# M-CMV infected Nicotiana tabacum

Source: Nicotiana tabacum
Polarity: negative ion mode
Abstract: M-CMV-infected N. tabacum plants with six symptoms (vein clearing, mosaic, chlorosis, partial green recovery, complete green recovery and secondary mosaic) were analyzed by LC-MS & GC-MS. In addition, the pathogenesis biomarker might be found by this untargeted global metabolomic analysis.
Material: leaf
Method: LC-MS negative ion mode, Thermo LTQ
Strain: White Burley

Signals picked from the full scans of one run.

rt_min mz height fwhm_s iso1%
3.14 567.0 5.6e2 4 -
3.15 851.3 6.5e2 3 -
3.15 448.3 6.3e2 2 -
3.15 555.1 6.3e2 3 -
3.16 88.2 2.8e3 61 -
3.16 300.2 1.3e3 3 -
3.16 481.3 1.2e3 7 -
3.16 630.1 1.1e3 4 -
3.16 361.3 9.6e2 5 -
3.16 426.2 5.3e2 7 -
3.17 327.2 3.3e3 3 -
3.17 335.2 2.0e3 2 36
3.17 429.2 2.0e3 3 -
3.17 316.1 1.2e3 4 -
3.17 393.3 1.2e3 4 25
3.17 305.2 1.0e3 4 -
3.17 430.2 9.4e2 7 -
3.17 427.3 9.0e2 3 -
3.17 425.2 8.2e2 6 -
3.17 343.1 7.3e2 3 -
3.17 304.3 7.1e2 4 -
3.17 540.4 6.1e2 4 -
3.17 359.4 5.6e2 3 -
3.17 754.1 4.4e3 2 49
3.17 511.1 4.4e3 2 28
3.17 507.1 4.4e3 2 26
3.17 289.9 3.5e3 2 25
3.17 752.1 3.5e3 2 55
3.17 768.0 2.9e3 2 38
3.17 280.0 2.8e3 2 -
3.17 756.1 2.6e3 2 -
3.17 996.9 2.4e3 2 48
3.17 278.0 2.1e3 2 -
3.17 770.1 2.1e3 2 44
3.17 766.1 1.9e3 2 -
3.17 764.0 1.8e3 2 36
3.17 422.1 1.7e3 2 -
3.17 428.3 1.6e3 2 -
3.17 521.1 1.5e3 2 -
3.17 751.4 1.5e3 2 -
